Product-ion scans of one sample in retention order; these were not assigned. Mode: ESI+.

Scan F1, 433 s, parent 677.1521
m/z 133.085 / 1000; 177.112 / 738; 124.080 / 399; 221.138 / 348; 155.098 / 344; 146.093 / 307; 102.066 / 289; 199.125 / 271; 265.165 / 210; 243.151 / 188; 168.107 / 182; 166.090 / 149; 188.102 / 136; 144.076 / 116; 190.120 / 114; 117.090 / 106; 232.129 / 103; 309.191 / 90; 210.116 / 72; 131.069 / 64; 175.096 / 63; 287.174 / 54; 254.142 / 54; 212.133 / 52; 134.089 / 52; 353.217 / 50; 276.156 / 48; 178.115 / 35

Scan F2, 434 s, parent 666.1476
m/z 133.085 / 1000; 177.112 / 683; 221.138 / 437; 124.080 / 425; 155.099 / 316; 102.066 / 312; 146.093 / 278; 199.125 / 227; 265.164 / 225; 243.151 / 186; 168.107 / 138; 166.090 / 125; 309.190 / 118; 190.120 / 113; 188.103 / 108; 117.090 / 105; 212.134 / 101; 342.202 / 88; 144.076 / 88; 131.069 / 81; 329.181 / 76; 175.096 / 66; 210.117 / 66; 178.115 / 57; 353.216 / 55; 232.129 / 54; 473.240 / 54; 254.142 / 51

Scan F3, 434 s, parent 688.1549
m/z 133.085 / 1000; 177.112 / 724; 124.080 / 379; 221.138 / 350; 102.066 / 321; 155.098 / 282; 146.093 / 281; 199.125 / 242; 265.164 / 201; 243.151 / 183; 168.107 / 148; 166.090 / 143; 188.103 / 121; 210.116 / 108; 117.090 / 98; 144.076 / 98; 190.120 / 98; 131.069 / 85; 232.129 / 84; 254.142 / 69; 309.190 / 67; 212.133 / 56; 287.176 / 55; 276.156 / 50; 175.096 / 46; 279.841 / 43; 134.089 / 43; 178.115 / 40

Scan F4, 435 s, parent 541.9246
m/z 133.085 / 1000; 177.112 / 681; 124.080 / 518; 102.066 / 482; 155.099 / 360; 146.093 / 358; 221.139 / 297; 199.125 / 241; 168.107 / 191; 243.151 / 158; 265.165 / 138; 190.120 / 102; 166.090 / 101; 188.103 / 97; 144.076 / 97; 210.116 / 62; 134.089 / 58; 131.069 / 58; 232.130 / 54; 111.072 / 53; 117.090 / 50; 175.096 / 49; 178.115 / 49; 309.192 / 42; 212.134 / 32; 254.143 / 32; 287.175 / 31; 235.813 / 22

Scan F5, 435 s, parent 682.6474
m/z 133.085 / 1000; 177.112 / 688; 221.138 / 380; 102.066 / 369; 124.080 / 315; 146.093 / 282; 199.125 / 266; 243.151 / 265; 155.099 / 240; 166.090 / 223; 210.117 / 196; 265.166 / 193; 188.103 / 177; 144.077 / 168; 168.107 / 132; 254.143 / 117; 232.130 / 103; 117.089 / 96; 134.089 / 81; 190.121 / 71; 309.190 / 71; 175.095 / 65; 276.156 / 64; 131.071 / 50; 301.843 / 49; 353.217 / 48; 287.176 / 45; 212.132 / 44

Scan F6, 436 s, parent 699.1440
m/z 133.085 / 1000; 177.112 / 644; 124.080 / 393; 221.138 / 370; 146.093 / 299; 102.066 / 296; 155.099 / 287; 199.125 / 246; 265.164 / 214; 243.150 / 195; 166.090 / 158; 168.107 / 149; 188.103 / 125; 144.076 / 105; 131.070 / 87; 232.129 / 86; 117.090 / 85; 210.116 / 82; 190.120 / 79; 309.189 / 75; 175.097 / 66; 254.143 / 65; 699.145 / 58; 219.122 / 52; 276.156 / 52; 353.217 / 52; 212.132 / 50; 113.058 / 49

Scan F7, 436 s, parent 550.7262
m/z 133.085 / 1000; 177.112 / 673; 124.080 / 610; 102.066 / 489; 146.093 / 386; 155.099 / 332; 221.139 / 332; 199.125 / 232; 168.107 / 189; 265.163 / 130; 243.152 / 126; 188.103 / 110; 166.090 / 102; 190.120 / 94; 144.076 / 90; 210.116 / 87; 131.070 / 69; 117.090 / 64; 309.190 / 53; 134.089 / 50; 547.324 / 45; 178.117 / 42; 212.132 / 39; 175.097 / 38; 232.129 / 36; 111.073 / 32; 276.157 / 29; 287.174 / 27

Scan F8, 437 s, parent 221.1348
m/z 191.086 / 1000; 192.092 / 381; 189.068 / 257; 134.956 / 175; 132.960 / 106; 158.006 / 91; 117.068 / 89; 145.926 / 89; 149.046 / 86; 118.064 / 75; 119.048 / 75; 121.062 / 69; 165.070 / 69; 178.947 / 69; 159.095 / 68; 134.977 / 66; 171.024 / 66; 118.944 / 62; 166.075 / 62; 190.080 / 62; 116.058 / 58; 118.921 / 57; 139.029 / 57; 161.034 / 57; 176.120 / 57; 107.045 / 55; 146.070 / 55; 146.096 / 55

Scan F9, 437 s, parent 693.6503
m/z 133.085 / 1000; 177.112 / 661; 102.066 / 400; 124.079 / 399; 146.093 / 339; 221.138 / 280; 155.098 / 264; 199.126 / 259; 188.102 / 243; 166.090 / 206; 243.152 / 201; 144.076 / 193; 265.165 / 182; 168.108 / 148; 190.120 / 145; 117.091 / 137; 210.115 / 123; 232.129 / 110; 254.143 / 101; 175.097 / 72; 131.070 / 70; 691.838 / 69; 353.216 / 68; 691.385 / 67; 287.177 / 62; 134.089 / 61; 111.073 / 60; 397.239 / 60

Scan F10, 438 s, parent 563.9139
m/z 133.085 / 1000; 177.112 / 677; 124.080 / 556; 102.066 / 540; 146.093 / 430; 221.138 / 360; 155.099 / 339; 199.125 / 236; 168.107 / 228; 243.151 / 140; 265.164 / 130; 166.090 / 116; 188.103 / 97; 190.120 / 96; 144.076 / 83; 210.117 / 73; 232.129 / 68; 117.090 / 66; 309.189 / 63; 134.089 / 62; 254.143 / 52; 175.097 / 43; 131.070 / 38; 212.132 / 35; 178.116 / 32; 111.072 / 32; 279.842 / 29; 222.143 / 28

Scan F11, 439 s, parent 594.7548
m/z 133.085 / 1000; 177.112 / 682; 124.080 / 458; 102.066 / 454; 146.093 / 382; 221.138 / 322; 155.098 / 319; 199.125 / 252; 168.107 / 184; 166.090 / 145; 243.152 / 143; 265.164 / 135; 188.103 / 132; 144.076 / 129; 117.090 / 99; 190.120 / 97; 210.116 / 95; 232.129 / 75; 309.190 / 67; 131.070 / 58; 254.142 / 53; 134.088 / 52; 178.115 / 46; 212.133 / 44; 175.096 / 43; 353.216 / 42; 235.793 / 35; 276.155 / 34

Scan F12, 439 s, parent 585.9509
m/z 133.085 / 1000; 177.112 / 635; 124.080 / 508; 102.066 / 489; 146.093 / 379; 155.098 / 334; 221.138 / 322; 199.125 / 237; 168.107 / 181; 243.151 / 167; 265.164 / 149; 166.090 / 116; 188.103 / 112; 190.120 / 109; 144.076 / 106; 117.090 / 86; 131.069 / 70; 309.190 / 65; 210.116 / 63; 134.089 / 61; 232.130 / 59; 178.116 / 43; 175.096 / 42; 279.840 / 38; 287.176 / 37; 303.100 / 34; 212.133 / 34; 254.143 / 29

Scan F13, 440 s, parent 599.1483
m/z 133.085 / 1000; 177.112 / 592; 124.080 / 505; 102.066 / 426; 146.093 / 358; 155.098 / 337; 221.138 / 319; 199.125 / 235; 168.107 / 168; 243.151 / 146; 166.090 / 141; 265.164 / 130; 188.103 / 117; 144.076 / 113; 190.120 / 103; 210.116 / 81; 232.130 / 81; 117.090 / 80; 309.191 / 65; 131.070 / 64; 134.088 / 64; 254.142 / 53; 175.096 / 50; 178.115 / 39; 212.133 / 37; 111.072 / 36; 276.155 / 35; 279.839 / 35

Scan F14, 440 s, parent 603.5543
m/z 133.085 / 1000; 177.112 / 656; 124.080 / 497; 102.066 / 452; 146.093 / 381; 221.138 / 338; 155.098 / 327; 199.125 / 237; 168.107 / 195; 265.165 / 148; 144.076 / 140; 243.151 / 138; 166.090 / 127; 188.103 / 113; 117.090 / 86; 190.120 / 85; 210.117 / 79; 131.070 / 74; 309.191 / 61; 134.089 / 58; 212.133 / 55; 232.128 / 53; 254.142 / 52; 175.096 / 47; 178.115 / 42; 111.072 / 39; 276.156 / 37; 287.175 / 31

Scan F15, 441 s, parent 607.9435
m/z 133.085 / 1000; 177.112 / 628; 124.080 / 523; 102.066 / 418; 146.093 / 400; 221.138 / 337; 155.099 / 295; 199.125 / 218; 168.107 / 182; 166.090 / 154; 265.165 / 152; 243.152 / 137; 144.076 / 121; 188.103 / 105; 190.120 / 94; 210.116 / 82; 117.090 / 80; 232.130 / 77; 309.191 / 69; 131.070 / 66; 254.143 / 65; 134.089 / 63; 175.096 / 51; 276.156 / 45; 178.116 / 43; 212.133 / 42; 111.072 / 35; 235.793 / 30

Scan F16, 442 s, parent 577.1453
m/z 133.085 / 1000; 177.112 / 628; 124.080 / 458; 102.066 / 354; 155.099 / 317; 221.138 / 305; 146.093 / 293; 199.125 / 240; 168.107 / 136; 166.090 / 135; 144.077 / 126; 265.167 / 124; 243.152 / 110; 210.117 / 106; 188.103 / 99; 232.130 / 76; 190.121 / 71; 309.191 / 60; 175.097 / 59; 117.090 / 55; 131.069 / 53; 134.090 / 45; 254.143 / 44; 178.116 / 39; 111.071 / 39; 287.173 / 35; 212.134 / 35; 235.793 / 33

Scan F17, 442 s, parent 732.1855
m/z 133.086 / 1000; 177.113 / 684; 124.079 / 515; 166.090 / 336; 146.093 / 334; 199.126 / 282; 117.090 / 249; 221.140 / 226; 188.104 / 212; 144.076 / 206; 155.098 / 202; 210.117 / 198; 243.152 / 188; 102.066 / 176; 168.108 / 141; 265.164 / 139; 254.142 / 121; 190.121 / 113; 131.069 / 106; 232.129 / 106; 279.820 / 93; 313.097 / 77; 276.155 / 76; 287.178 / 76; 193.114 / 67; 235.795 / 66; 591.534 / 66; 309.195 / 56

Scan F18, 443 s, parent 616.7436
m/z 133.085 / 1000; 177.112 / 599; 124.080 / 476; 102.066 / 421; 155.099 / 369; 146.093 / 347; 221.138 / 325; 199.125 / 209; 168.107 / 185; 265.165 / 134; 243.151 / 127; 166.090 / 126; 144.076 / 114; 190.120 / 98; 188.103 / 96; 117.090 / 87; 210.116 / 72; 232.129 / 66; 254.143 / 58; 134.089 / 57; 309.190 / 57; 175.096 / 53; 131.070 / 52; 212.133 / 41; 353.217 / 40; 287.174 / 38; 178.115 / 36; 111.072 / 36

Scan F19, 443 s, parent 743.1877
m/z 133.085 / 1000; 177.112 / 664; 221.140 / 375; 199.125 / 355; 188.104 / 307; 102.066 / 297; 144.077 / 297; 155.099 / 233; 124.079 / 218; 146.094 / 214; 117.090 / 208; 168.106 / 196; 210.116 / 169; 265.164 / 147; 166.091 / 112; 232.131 / 107; 243.151 / 97; 276.156 / 79; 190.120 / 77; 221.118 / 77; 287.175 / 76; 309.190 / 76; 146.026 / 70; 175.096 / 70; 353.217 / 67; 178.113 / 66; 113.059 / 65; 134.089 / 62

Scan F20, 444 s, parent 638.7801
m/z 133.085 / 1000; 177.112 / 694; 124.080 / 485; 102.066 / 410; 146.093 / 382; 221.138 / 355; 155.098 / 311; 199.125 / 246; 166.090 / 200; 168.107 / 184; 243.151 / 170; 265.164 / 163; 144.076 / 130; 188.103 / 126; 190.120 / 115; 117.090 / 98; 210.116 / 91; 232.130 / 90; 309.191 / 80; 131.069 / 70; 134.089 / 61; 254.142 / 60; 212.134 / 55; 175.096 / 48; 287.174 / 47; 178.115 / 46; 111.072 / 42; 219.122 / 36

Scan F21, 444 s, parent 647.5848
m/z 133.085 / 1000; 177.112 / 702; 124.080 / 456; 102.066 / 455; 146.093 / 409; 221.138 / 341; 155.099 / 315; 199.125 / 224; 168.107 / 214; 166.090 / 179; 144.076 / 173; 265.165 / 165; 188.103 / 159; 243.151 / 147; 117.090 / 113; 210.116 / 110; 190.120 / 107; 232.129 / 106; 254.143 / 82; 134.089 / 78; 131.070 / 75; 309.190 / 72; 175.097 / 67; 212.133 / 56; 353.216 / 44; 178.115 / 43; 287.176 / 41; 276.156 / 39

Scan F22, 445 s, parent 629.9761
m/z 133.085 / 1000; 177.112 / 615; 124.080 / 494; 102.066 / 393; 146.093 / 367; 221.138 / 347; 155.098 / 297; 199.125 / 202; 168.107 / 201; 166.090 / 166; 243.151 / 150; 144.076 / 146; 265.164 / 136; 190.120 / 127; 188.103 / 113; 210.116 / 94; 117.090 / 93; 232.129 / 82; 309.190 / 74; 212.133 / 52; 254.142 / 51; 175.096 / 51; 131.069 / 50; 134.088 / 48; 276.156 / 47; 287.176 / 46; 353.216 / 41; 111.072 / 34

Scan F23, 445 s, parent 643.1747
m/z 133.085 / 1000; 177.112 / 657; 124.080 / 481; 102.066 / 413; 146.093 / 376; 221.139 / 325; 155.098 / 306; 199.125 / 218; 168.107 / 191; 265.165 / 180; 166.090 / 160; 243.151 / 150; 190.120 / 121; 117.090 / 118; 144.077 / 109; 210.116 / 100; 188.103 / 98; 309.191 / 93; 131.070 / 78; 639.356 / 77; 232.130 / 70; 134.088 / 66; 254.142 / 61; 639.691 / 57; 640.026 / 50; 175.095 / 50; 178.116 / 49; 287.175 / 44

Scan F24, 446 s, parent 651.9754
m/z 133.085 / 1000; 177.112 / 676; 124.080 / 477; 102.066 / 436; 146.093 / 360; 221.138 / 342; 155.099 / 318; 168.106 / 227; 199.125 / 204; 243.151 / 157; 166.090 / 149; 265.164 / 149; 144.076 / 129; 190.120 / 112; 117.090 / 104; 188.103 / 103; 131.070 / 96; 210.116 / 92; 309.191 / 74; 232.130 / 68; 212.133 / 64; 254.143 / 59; 134.088 / 48; 175.096 / 44; 276.155 / 42; 353.214 / 42; 178.115 / 39; 111.071 / 32

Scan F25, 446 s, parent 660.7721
m/z 133.085 / 1000; 177.112 / 667; 124.080 / 485; 146.093 / 425; 102.066 / 407; 221.138 / 341; 155.098 / 312; 199.125 / 252; 168.107 / 196; 144.076 / 155; 166.090 / 152; 243.151 / 148; 265.164 / 144; 188.103 / 129; 190.120 / 128; 117.090 / 108; 210.117 / 100; 232.129 / 79; 309.191 / 75; 131.069 / 74; 134.088 / 61; 254.142 / 59; 212.133 / 50; 175.096 / 47; 353.216 / 46; 287.172 / 41; 276.155 / 38; 178.115 / 35

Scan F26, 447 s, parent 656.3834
m/z 133.085 / 1000; 177.112 / 622; 124.080 / 503; 102.066 / 405; 146.093 / 369; 221.138 / 338; 155.099 / 316; 199.125 / 269; 168.107 / 226; 166.090 / 180; 188.103 / 168; 144.076 / 163; 265.165 / 156; 243.151 / 149; 232.129 / 116; 117.090 / 115; 654.033 / 112; 210.116 / 108; 309.190 / 106; 190.120 / 93; 654.368 / 92; 254.142 / 69; 134.089 / 68; 131.069 / 67; 212.134 / 58; 287.176 / 48; 175.097 / 47; 235.792 / 46

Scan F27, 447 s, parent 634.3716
m/z 133.085 / 1000; 177.112 / 583; 124.080 / 446; 146.093 / 375; 221.138 / 337; 102.066 / 305; 199.125 / 288; 155.098 / 287; 166.090 / 185; 144.076 / 183; 243.150 / 156; 188.103 / 142; 168.107 / 131; 265.164 / 124; 117.090 / 124; 254.143 / 104; 190.119 / 93; 210.117 / 93; 131.070 / 78; 309.190 / 73; 134.088 / 65; 232.129 / 61; 235.792 / 49; 212.133 / 45; 111.071 / 44; 175.097 / 38; 276.155 / 38; 287.175 / 38

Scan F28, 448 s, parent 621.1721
m/z 133.085 / 1000; 177.112 / 850; 124.080 / 549; 102.066 / 481; 221.138 / 397; 146.093 / 362; 155.098 / 289; 199.125 / 267; 265.164 / 219; 243.151 / 206; 166.090 / 161; 168.107 / 155; 188.103 / 124; 210.117 / 115; 131.070 / 109; 144.076 / 105; 190.120 / 105; 309.192 / 102; 117.090 / 94; 212.132 / 82; 134.088 / 82; 254.142 / 78; 232.128 / 76; 175.096 / 62; 178.115 / 58; 367.135 / 56; 287.180 / 49; 113.058 / 47

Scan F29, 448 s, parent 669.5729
m/z 133.085 / 1000; 177.112 / 603; 124.080 / 438; 146.093 / 363; 102.066 / 361; 155.099 / 304; 221.138 / 293; 199.125 / 226; 168.107 / 181; 166.090 / 172; 188.103 / 139; 243.151 / 132; 265.164 / 126; 117.090 / 101; 210.116 / 98; 144.076 / 93; 190.120 / 93; 131.070 / 89; 134.089 / 78; 309.191 / 71; 232.129 / 67; 254.142 / 64; 175.096 / 59; 212.133 / 56; 353.216 / 53; 178.115 / 47; 276.157 / 43; 111.072 / 41

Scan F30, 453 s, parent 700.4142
m/z 133.085 / 1000; 177.112 / 494; 124.080 / 355; 155.099 / 286; 102.066 / 275; 221.137 / 264; 146.093 / 252; 144.076 / 177; 166.090 / 174; 168.107 / 150; 210.117 / 135; 188.103 / 134; 199.125 / 126; 243.151 / 115; 254.142 / 105; 117.090 / 95; 232.130 / 95; 265.164 / 87; 190.121 / 84; 131.069 / 70; 309.190 / 59; 353.217 / 51; 134.089 / 51; 212.134 / 49; 175.096 / 46; 178.115 / 44; 235.795 / 43; 698.398 / 43

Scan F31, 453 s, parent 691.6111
m/z 133.085 / 1000; 177.112 / 591; 146.093 / 366; 221.138 / 358; 124.080 / 352; 102.066 / 277; 199.126 / 245; 166.090 / 225; 155.098 / 218; 144.077 / 174; 265.166 / 173; 243.150 / 156; 168.107 / 150; 188.103 / 144; 117.090 / 134; 210.116 / 118; 232.129 / 112; 190.120 / 94; 131.069 / 82; 254.142 / 78; 134.088 / 72; 113.059 / 68; 276.156 / 64; 309.188 / 60; 178.116 / 55; 353.216 / 51; 201.112 / 50; 298.168 / 48

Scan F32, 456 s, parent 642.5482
m/z 133.085 / 1000; 177.112 / 611; 124.080 / 484; 146.093 / 381; 102.066 / 373; 221.138 / 333; 155.098 / 270; 168.107 / 206; 199.125 / 203; 144.077 / 148; 265.165 / 147; 166.090 / 146; 188.102 / 127; 190.120 / 123; 243.151 / 114; 117.090 / 108; 210.116 / 95; 254.143 / 75; 232.129 / 72; 131.069 / 66; 309.190 / 62; 212.133 / 61; 178.115 / 46; 134.088 / 43; 367.136 / 40; 175.098 / 37; 287.177 / 36; 276.156 / 36

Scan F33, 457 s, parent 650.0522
m/z 133.085 / 1000; 177.112 / 609; 124.080 / 447; 102.066 / 401; 146.093 / 400; 221.138 / 323; 155.098 / 297; 168.107 / 222; 199.125 / 203; 166.090 / 170; 188.103 / 151; 243.151 / 143; 190.120 / 123; 144.077 / 116; 117.090 / 106; 265.165 / 105; 232.129 / 101; 210.117 / 96; 254.142 / 78; 131.069 / 75; 309.189 / 70; 212.133 / 67; 134.089 / 53; 175.096 / 51; 178.115 / 40; 113.059 / 40; 287.175 / 39; 279.839 / 39

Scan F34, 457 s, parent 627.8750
m/z 133.085 / 1000; 177.112 / 663; 124.080 / 483; 102.066 / 470; 146.093 / 387; 221.138 / 311; 155.098 / 285; 168.107 / 200; 144.076 / 194; 199.125 / 180; 166.090 / 162; 265.164 / 140; 190.119 / 123; 243.150 / 119; 117.090 / 108; 188.103 / 106; 210.116 / 104; 131.070 / 89; 232.129 / 84; 309.190 / 65; 254.143 / 60; 212.133 / 59; 134.089 / 55; 178.115 / 51; 276.155 / 50; 175.096 / 49; 113.059 / 49; 193.111 / 47

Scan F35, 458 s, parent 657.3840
m/z 133.085 / 1000; 177.112 / 600; 102.066 / 436; 124.080 / 425; 146.093 / 328; 221.138 / 311; 155.098 / 229; 199.125 / 195; 168.107 / 172; 144.076 / 168; 265.165 / 167; 166.090 / 160; 188.103 / 149; 190.120 / 125; 243.152 / 125; 210.116 / 124; 117.090 / 116; 232.129 / 83; 309.190 / 73; 254.142 / 69; 134.089 / 67; 212.134 / 66; 175.096 / 60; 131.070 / 58; 276.156 / 58; 353.217 / 39; 113.058 / 36; 111.072 / 36

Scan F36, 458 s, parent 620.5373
m/z 133.085 / 1000; 177.112 / 574; 124.080 / 568; 102.066 / 469; 146.093 / 348; 221.138 / 297; 155.098 / 275; 144.076 / 260; 168.107 / 208; 199.125 / 206; 166.090 / 197; 188.103 / 156; 117.090 / 124; 190.120 / 123; 210.117 / 119; 243.150 / 118; 265.164 / 99; 617.344 / 97; 232.129 / 85; 617.595 / 83; 221.117 / 77; 254.143 / 75; 131.069 / 68; 175.096 / 62; 235.791 / 61; 276.155 / 60; 617.849 / 52; 298.169 / 52

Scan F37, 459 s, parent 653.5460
m/z 133.085 / 1000; 177.112 / 700; 124.080 / 573; 146.093 / 461; 102.067 / 437; 155.098 / 371; 221.138 / 330; 199.125 / 246; 168.107 / 243; 166.090 / 191; 144.076 / 185; 243.151 / 167; 188.103 / 163; 190.120 / 162; 117.090 / 143; 265.164 / 142; 131.069 / 108; 210.116 / 85; 134.088 / 71; 212.133 / 70; 232.130 / 69; 175.096 / 65; 178.115 / 65; 309.192 / 65; 254.143 / 62; 279.840 / 53; 342.201 / 50; 276.156 / 47

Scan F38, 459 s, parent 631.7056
m/z 133.085 / 1000; 102.066 / 667; 124.080 / 623; 177.112 / 453; 146.093 / 326; 144.076 / 315; 166.090 / 278; 188.104 / 161; 221.138 / 161; 155.099 / 139; 210.115 / 133; 131.069 / 107; 117.090 / 106; 168.107 / 102; 232.129 / 94; 628.603 / 78; 190.120 / 73; 254.142 / 63; 134.089 / 62; 628.351 / 62; 221.118 / 61; 111.072 / 61; 628.851 / 54; 265.145 / 53; 113.058 / 52; 115.075 / 48; 199.124 / 37; 178.114 / 36

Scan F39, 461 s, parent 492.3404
m/z 147.112 / 1000; 492.343 / 688; 130.086 / 472; 102.066 / 336; 133.085 / 331; 124.079 / 251; 318.242 / 235; 129.101 / 230; 177.112 / 138; 146.093 / 87; 246.180 / 77; 489.302 / 69; 144.078 / 48; 346.238 / 48; 148.116 / 45; 131.087 / 43; 319.243 / 39; 111.073 / 36; 117.090 / 33; 211.144 / 29; 155.099 / 26; 301.238 / 23; 166.089 / 23; 300.235 / 23; 229.159 / 22; 115.075 / 22; 168.105 / 22; 318.274 / 20

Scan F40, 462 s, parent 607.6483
m/z 133.085 / 1000; 177.112 / 627; 124.080 / 484; 102.066 / 458; 146.093 / 406; 221.138 / 325; 155.098 / 278; 199.125 / 219; 168.107 / 172; 117.090 / 141; 166.090 / 130; 265.165 / 127; 190.120 / 123; 243.151 / 114; 144.076 / 110; 188.103 / 86; 232.129 / 69; 131.070 / 68; 210.115 / 67; 134.088 / 62; 212.133 / 59; 175.097 / 56; 309.191 / 53; 254.142 / 50; 276.156 / 40; 113.058 / 39; 178.116 / 37; 111.072 / 37

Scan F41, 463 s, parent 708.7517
m/z 133.085 / 1000; 102.066 / 739; 124.080 / 541; 177.112 / 522; 166.090 / 274; 144.076 / 271; 146.093 / 256; 155.098 / 174; 168.108 / 157; 188.102 / 140; 131.069 / 136; 117.090 / 123; 210.115 / 102; 115.074 / 81; 232.130 / 81; 190.120 / 72; 134.088 / 69; 175.097 / 62; 221.138 / 62; 199.125 / 60; 221.122 / 56; 279.819 / 53; 149.085 / 51; 113.059 / 44; 235.794 / 42; 269.815 / 42; 173.096 / 40; 145.080 / 37

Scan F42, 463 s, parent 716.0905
m/z 133.085 / 1000; 102.066 / 660; 177.112 / 525; 124.080 / 422; 146.093 / 392; 166.090 / 254; 144.076 / 219; 155.099 / 182; 168.106 / 151; 188.104 / 147; 221.139 / 139; 131.069 / 114; 117.090 / 107; 199.124 / 85; 254.141 / 68; 210.116 / 64; 113.057 / 62; 178.115 / 58; 207.786 / 57; 190.120 / 56; 235.792 / 54; 115.074 / 46; 201.114 / 45; 221.114 / 43; 134.089 / 40; 265.164 / 39; 187.097 / 38; 375.199 / 37

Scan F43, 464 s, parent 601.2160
m/z 133.085 / 1000; 102.066 / 818; 124.080 / 657; 177.112 / 365; 146.093 / 318; 155.098 / 203; 166.089 / 187; 144.077 / 176; 221.139 / 113; 188.103 / 105; 168.106 / 91; 117.090 / 82; 131.069 / 75; 134.088 / 75; 210.117 / 70; 115.074 / 60; 199.124 / 58; 113.058 / 56; 232.128 / 37; 190.119 / 35; 149.085 / 27; 212.133 / 26; 193.112 / 26; 175.096 / 25; 599.249 / 25; 235.793 / 23; 107.069 / 22; 159.100 / 22

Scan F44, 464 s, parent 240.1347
m/z 105.069 / 1000; 124.076 / 442; 191.182 / 251; 95.084 / 231; 109.074 / 216; 117.014 / 216; 113.062 / 196; 119.060 / 196; 106.073 / 186; 158.037 / 186; 165.013 / 186; 158.154 / 176; 114.995 / 171; 131.986 / 166; 133.075 / 166; 111.117 / 161; 120.083 / 161; 140.036 / 156; 166.993 / 156; 127.030 / 151; 114.953 / 146; 133.052 / 146; 134.977 / 146; 144.079 / 146; 107.047 / 141; 144.033 / 136; 129.071 / 131; 171.038 / 131

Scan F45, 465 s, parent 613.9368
m/z 133.085 / 1000; 102.066 / 791; 124.080 / 577; 177.112 / 325; 146.093 / 304; 144.076 / 205; 155.098 / 179; 166.090 / 144; 117.090 / 118; 168.106 / 102; 221.138 / 95; 131.070 / 81; 188.104 / 80; 134.088 / 66; 210.116 / 57; 190.120 / 56; 254.142 / 54; 115.074 / 52; 232.131 / 52; 199.125 / 49; 175.097 / 47; 113.059 / 32; 111.072 / 28; 193.111 / 28; 149.085 / 27; 178.115 / 27; 159.102 / 26; 207.788 / 25

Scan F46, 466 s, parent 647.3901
m/z 133.085 / 1000; 102.066 / 587; 124.080 / 500; 177.112 / 346; 146.093 / 294; 159.092 / 201; 155.098 / 166; 144.076 / 158; 166.090 / 148; 188.103 / 103; 117.090 / 101; 168.107 / 90; 221.138 / 74; 131.069 / 61; 134.089 / 51; 190.120 / 46; 210.115 / 44; 643.416 / 42; 199.125 / 38; 213.160 / 37; 300.172 / 36; 175.097 / 35; 399.237 / 32; 644.414 / 30; 232.129 / 29; 149.084 / 29; 115.074 / 29; 160.094 / 27

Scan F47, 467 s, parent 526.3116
m/z 526.315 / 1000; 129.102 / 222; 147.112 / 128; 133.086 / 125; 102.066 / 87; 124.080 / 85; 294.181 / 81; 391.716 / 77; 522.341 / 75; 130.085 / 71; 177.112 / 62; 146.093 / 58; 523.342 / 45; 120.080 / 41; 155.099 / 41; 435.230 / 34; 517.311 / 34; 230.113 / 32; 392.216 / 28; 425.222 / 26; 144.076 / 21; 199.124 / 21; 517.808 / 20; 295.185 / 19; 221.138 / 19; 270.205 / 19; 166.090 / 18; 361.155 / 18

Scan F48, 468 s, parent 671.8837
m/z 133.085 / 1000; 124.080 / 686; 177.112 / 604; 102.066 / 571; 146.093 / 378; 221.138 / 265; 155.098 / 231; 117.090 / 185; 168.107 / 181; 199.125 / 180; 166.090 / 170; 188.103 / 159; 190.120 / 157; 144.077 / 138; 329.182 / 133; 356.219 / 132; 265.166 / 113; 243.151 / 109; 210.116 / 96; 134.088 / 85; 131.069 / 85; 487.258 / 77; 254.144 / 76; 232.129 / 73; 187.107 / 72; 175.095 / 68; 328.224 / 58; 309.190 / 55

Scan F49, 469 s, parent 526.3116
m/z 526.315 / 1000; 133.085 / 254; 522.342 / 239; 124.080 / 215; 129.101 / 205; 102.067 / 177; 147.112 / 131; 177.112 / 105; 523.343 / 104; 146.093 / 78; 294.181 / 64; 130.086 / 61; 155.098 / 61; 221.138 / 54; 144.077 / 51; 166.090 / 50; 391.715 / 46; 120.080 / 40; 188.103 / 33; 168.107 / 32; 517.309 / 32; 192.049 / 31; 458.348 / 29; 392.218 / 29; 199.126 / 29; 98.059 / 27; 130.104 / 24; 117.090 / 23

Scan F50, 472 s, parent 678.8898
m/z 133.085 / 1000; 177.112 / 546; 102.066 / 544; 124.080 / 510; 146.093 / 389; 370.235 / 369; 329.182 / 258; 155.098 / 224; 221.139 / 202; 168.107 / 201; 166.091 / 192; 253.156 / 191; 501.274 / 166; 188.103 / 164; 271.166 / 147; 144.076 / 131; 199.125 / 122; 342.239 / 116; 117.090 / 109; 187.108 / 108; 190.120 / 94; 428.251 / 93; 265.164 / 92; 232.130 / 89; 131.069 / 79; 371.237 / 75; 210.116 / 69; 134.089 / 68

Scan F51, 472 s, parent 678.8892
m/z 133.085 / 1000; 102.066 / 531; 124.080 / 489; 177.112 / 467; 146.093 / 441; 370.234 / 280; 329.182 / 250; 155.099 / 247; 168.107 / 203; 253.154 / 202; 166.090 / 200; 221.138 / 187; 188.104 / 174; 144.077 / 173; 271.165 / 154; 117.091 / 143; 190.120 / 138; 501.273 / 132; 199.125 / 121; 342.238 / 109; 210.116 / 96; 187.107 / 96; 232.130 / 92; 243.152 / 85; 642.381 / 82; 134.089 / 80; 371.237 / 76; 131.070 / 71

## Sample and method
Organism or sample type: Photorhabdus or Xenorhabdus
Acquired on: impact
Preparation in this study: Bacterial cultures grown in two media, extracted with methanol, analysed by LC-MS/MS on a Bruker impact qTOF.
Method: Bruker impact qTOF LC-MS/MS
Extract: methanol
Material: bacterial culture extract
Data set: PhotoXeno Thai screen
